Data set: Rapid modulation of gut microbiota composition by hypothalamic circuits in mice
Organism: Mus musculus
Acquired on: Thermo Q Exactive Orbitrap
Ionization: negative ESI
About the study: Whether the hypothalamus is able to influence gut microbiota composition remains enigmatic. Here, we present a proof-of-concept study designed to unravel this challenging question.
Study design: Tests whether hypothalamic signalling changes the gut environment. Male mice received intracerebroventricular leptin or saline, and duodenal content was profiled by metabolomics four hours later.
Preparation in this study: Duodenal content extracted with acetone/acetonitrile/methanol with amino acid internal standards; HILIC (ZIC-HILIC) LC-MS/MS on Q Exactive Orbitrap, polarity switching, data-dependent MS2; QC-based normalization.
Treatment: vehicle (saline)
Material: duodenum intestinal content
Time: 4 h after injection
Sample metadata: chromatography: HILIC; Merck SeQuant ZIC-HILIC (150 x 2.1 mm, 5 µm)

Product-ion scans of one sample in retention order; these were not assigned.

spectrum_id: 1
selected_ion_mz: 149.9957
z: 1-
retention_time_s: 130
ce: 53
51.6428:35.9
53.6803:37.1
59.5891:37.4
60.6026:35.6
66.9135:32.9
79.6306:51.3
106.0064:49.4
117.2203:43.3
119.6695:42.3
149.9958:100.0

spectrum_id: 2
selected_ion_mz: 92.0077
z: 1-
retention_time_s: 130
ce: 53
77.1054:83.0
89.2451:100.0

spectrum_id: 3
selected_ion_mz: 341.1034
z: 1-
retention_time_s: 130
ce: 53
93.0356:51.7
106.9911:13.0
111.9125:13.5
176.8804:14.5
180.0581:18.2
183.8868:13.3
197.0620:20.5
199.0775:36.5
211.0769:17.6
255.0672:40.0
258.0546:20.8
299.7567:19.2
341.1042:100.0

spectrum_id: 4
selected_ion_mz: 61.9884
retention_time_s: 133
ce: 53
61.9884:100.0

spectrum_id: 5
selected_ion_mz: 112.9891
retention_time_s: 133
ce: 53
68.9958:100.0
112.9872:3.7

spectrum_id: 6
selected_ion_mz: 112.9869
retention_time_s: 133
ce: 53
68.9959:100.0
112.9871:4.6

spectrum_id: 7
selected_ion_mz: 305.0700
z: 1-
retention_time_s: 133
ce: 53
56.9634:2.7
57.0578:2.6
59.0139:21.7
79.9578:26.2
91.9936:5.1
96.9612:100.0
155.0917:3.9
305.0703:11.8

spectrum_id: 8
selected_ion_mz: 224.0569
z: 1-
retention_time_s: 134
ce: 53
61.9885:28.6
65.0033:77.3
74.0252:40.9
91.0196:52.1
91.9923:39.4
100.0051:40.7
108.0232:100.0
164.0371:50.8

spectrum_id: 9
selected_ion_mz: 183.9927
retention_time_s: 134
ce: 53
53.0229:5.2
53.0295:5.0
68.9959:100.0
69.9993:52.0
70.0733:6.0
81.0315:5.7
101.1013:6.1
103.8675:6.1
112.9867:15.1
113.9903:24.9
177.7953:6.1

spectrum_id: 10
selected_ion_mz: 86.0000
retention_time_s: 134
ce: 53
51.2615:7.3
51.7293:6.7
59.6156:5.4
70.2334:7.0
77.5588:6.5
77.9247:7.1
86.0003:100.0

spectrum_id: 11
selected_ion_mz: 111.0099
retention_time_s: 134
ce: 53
55.0188:31.6
56.0015:21.4
83.0143:100.0
111.0102:46.4

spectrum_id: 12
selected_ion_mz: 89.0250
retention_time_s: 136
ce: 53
71.0140:3.6
87.0093:1.7
89.0251:100.0

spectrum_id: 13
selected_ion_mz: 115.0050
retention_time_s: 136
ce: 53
65.0236:29.8
71.0141:100.0
91.9930:31.3
115.0053:97.9

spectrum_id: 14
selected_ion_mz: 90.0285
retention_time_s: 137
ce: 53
72.0173:6.1
74.6656:3.8
83.4255:4.9
90.0285:100.0

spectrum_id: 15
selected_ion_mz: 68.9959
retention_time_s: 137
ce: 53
51.1899:95.7
56.4445:100.0
57.9998:86.4
60.3079:91.3
63.8370:87.5
65.7699:91.3

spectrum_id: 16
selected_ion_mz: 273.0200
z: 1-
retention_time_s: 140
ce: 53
60.0826:3.6
68.9959:100.0
89.0250:28.9
91.9931:14.7
112.9870:20.2
123.0380:4.8
200.1050:4.4

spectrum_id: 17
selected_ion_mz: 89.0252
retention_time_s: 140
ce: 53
71.0140:3.0
87.0095:2.2
89.0251:100.0

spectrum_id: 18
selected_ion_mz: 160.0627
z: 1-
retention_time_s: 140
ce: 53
52.6948:6.5
57.1901:7.3
57.2955:8.6
62.1466:7.3
64.0370:7.8
74.0251:100.0
98.0258:37.1
111.5240:8.8

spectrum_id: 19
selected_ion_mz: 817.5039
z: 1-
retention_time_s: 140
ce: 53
59.0136:6.1
78.9594:98.7
79.9577:8.1
91.9917:12.0
106.9723:5.6
176.1495:5.5
232.9429:5.6
279.2335:26.0
290.1896:6.6
297.9557:6.4
331.9614:6.2
332.9799:7.4
344.3675:6.5
366.3265:6.9
551.4018:6.9
676.9534:7.3
780.4030:8.6
817.5054:100.0

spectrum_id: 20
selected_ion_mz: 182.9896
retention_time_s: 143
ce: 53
68.9958:100.0
112.9871:24.0

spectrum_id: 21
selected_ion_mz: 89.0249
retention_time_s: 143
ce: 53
71.0140:2.8
87.0095:1.9
89.0252:100.0

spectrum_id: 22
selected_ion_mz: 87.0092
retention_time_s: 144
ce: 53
51.7649:18.3
55.0572:17.8
64.8527:23.2
87.0094:100.0

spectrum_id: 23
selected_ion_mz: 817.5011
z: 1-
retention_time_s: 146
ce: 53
76.0873:4.8
78.9594:100.0
91.9921:16.7
111.8542:4.6
279.2335:21.7
306.9752:4.7
349.0415:5.6
502.2805:5.4
817.5057:86.0

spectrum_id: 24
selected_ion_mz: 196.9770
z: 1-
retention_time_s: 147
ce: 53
59.0137:47.9
60.0172:25.6
72.0174:22.6
79.9579:57.0
80.9576:14.5
80.9658:72.4
81.9651:17.0
91.9901:42.5
96.9613:100.0
97.9606:16.5
99.0098:11.5
100.0131:57.6
106.9823:12.5
118.0253:15.1
179.9701:60.1

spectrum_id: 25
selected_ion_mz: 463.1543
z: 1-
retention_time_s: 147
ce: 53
65.0937:8.1
79.9578:65.1
91.9904:40.9
119.0521:41.0
120.0559:17.7
121.0315:24.2
121.0677:27.5
147.0469:25.2
148.0501:12.9
164.0739:11.5
208.8225:10.2
235.1463:69.3
236.1493:100.0
384.2022:29.1

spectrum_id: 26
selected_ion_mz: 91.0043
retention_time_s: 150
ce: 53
54.3352:71.2
60.0287:83.1
76.6222:100.0

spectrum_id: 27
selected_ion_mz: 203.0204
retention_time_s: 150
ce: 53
70.9156:46.6
71.0142:77.1
87.0095:98.1
91.9907:48.3
115.0049:100.0
181.0072:55.4

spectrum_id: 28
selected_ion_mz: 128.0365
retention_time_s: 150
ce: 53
52.2657:19.9
55.7685:19.2
67.4257:19.8
70.9953:24.0
91.9920:41.1
128.0368:100.0

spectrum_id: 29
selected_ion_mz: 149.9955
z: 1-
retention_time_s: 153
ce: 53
75.6648:21.7
79.5885:18.3
91.9930:77.3
104.3300:23.5
106.0057:50.0
116.5861:23.6
149.9958:100.0

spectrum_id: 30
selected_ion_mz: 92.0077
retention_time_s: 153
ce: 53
65.4293:80.4
83.1307:84.8
85.2365:100.0

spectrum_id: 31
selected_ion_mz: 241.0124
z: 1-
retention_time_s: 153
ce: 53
82.0387:26.7
87.0407:25.7
91.9872:46.1
91.9936:100.0
112.9898:34.2
123.9733:28.1
142.9993:55.7
238.0056:29.9

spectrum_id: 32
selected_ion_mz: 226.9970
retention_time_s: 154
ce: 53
51.9655:46.8
52.0136:38.4
91.9911:84.6
93.8843:46.2
100.9891:46.8
112.9898:100.0
114.9990:49.8
187.1706:42.6
223.8790:46.4

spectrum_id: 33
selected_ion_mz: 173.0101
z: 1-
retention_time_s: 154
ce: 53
53.9931:69.5
80.0544:84.3
91.9903:94.0
93.9596:83.2
159.1706:100.0

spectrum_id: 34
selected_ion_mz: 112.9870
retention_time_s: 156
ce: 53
68.9959:100.0
112.9876:3.3

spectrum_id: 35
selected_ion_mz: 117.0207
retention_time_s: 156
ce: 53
73.0297:100.0
99.0098:9.2
117.0209:25.4

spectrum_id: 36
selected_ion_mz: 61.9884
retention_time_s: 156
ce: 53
61.9883:100.0

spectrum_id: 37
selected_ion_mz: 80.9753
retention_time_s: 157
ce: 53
52.2280:93.3
58.4745:100.0

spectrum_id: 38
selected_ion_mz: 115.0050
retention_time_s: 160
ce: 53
71.0141:100.0
91.9924:18.7
97.8881:9.4
115.0053:13.2

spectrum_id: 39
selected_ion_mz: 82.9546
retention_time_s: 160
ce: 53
50.9640:0.7
66.9593:15.3
82.9547:100.0

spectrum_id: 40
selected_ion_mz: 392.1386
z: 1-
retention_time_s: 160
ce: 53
79.9577:100.0
80.9657:4.6
106.9821:3.1
124.0088:54.4
203.2025:2.1
348.1494:9.0

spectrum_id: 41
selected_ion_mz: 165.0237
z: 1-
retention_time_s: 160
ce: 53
79.9576:7.7
80.9657:100.0
91.9880:13.6
91.9940:13.1
104.1370:6.6
165.0244:11.9

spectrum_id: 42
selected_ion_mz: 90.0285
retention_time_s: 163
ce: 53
72.3884:8.7
90.0286:100.0

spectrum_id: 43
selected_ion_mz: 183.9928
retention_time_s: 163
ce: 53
68.9958:100.0
69.9991:42.9
91.9933:6.6
103.0093:5.5
109.9303:4.9
112.9870:8.7
113.9905:21.3
157.0524:6.1
157.1922:5.4

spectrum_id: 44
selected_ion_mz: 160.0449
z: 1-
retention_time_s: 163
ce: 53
50.3405:71.9
64.9046:75.9
73.9805:81.2
74.8780:86.4
77.1458:79.5
100.1849:94.8
108.6171:100.0
114.6572:91.5
146.5376:87.2

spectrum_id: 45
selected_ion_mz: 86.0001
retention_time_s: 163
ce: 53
56.4576:5.6
59.3591:6.6
61.3648:5.6
80.7419:6.1
86.0003:100.0

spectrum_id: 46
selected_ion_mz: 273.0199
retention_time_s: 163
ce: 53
68.9958:13.9
79.9577:11.6
89.0253:4.7
91.9912:2.5
96.9612:15.4
106.0435:6.6
112.9871:3.1
133.0309:67.8
134.0388:100.0
137.0260:12.3
139.0415:3.9
149.0620:22.7
178.0283:65.6
193.0515:60.2

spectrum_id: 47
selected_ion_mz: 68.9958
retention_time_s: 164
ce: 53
51.8817:78.3
61.0777:91.8
63.9040:83.3
64.6233:86.1
66.0726:100.0

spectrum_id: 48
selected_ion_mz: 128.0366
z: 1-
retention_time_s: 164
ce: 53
55.6119:15.9
72.2168:17.1
84.9436:100.0
90.4461:15.9
91.5784:17.0
95.6209:18.2
96.8434:17.3
107.7616:20.8

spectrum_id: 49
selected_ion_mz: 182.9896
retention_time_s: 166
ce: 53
68.9959:100.0
112.9871:22.6

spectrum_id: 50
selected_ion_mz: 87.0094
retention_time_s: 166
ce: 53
58.0447:16.0
64.2709:18.7
65.9622:16.8
87.0093:100.0

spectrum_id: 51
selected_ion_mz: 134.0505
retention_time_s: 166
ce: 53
50.4017:21.2
52.8153:19.6
66.8428:24.9
72.1385:23.7
82.2434:23.5
85.4226:22.6
91.9905:27.1
107.0371:33.0
134.0501:100.0
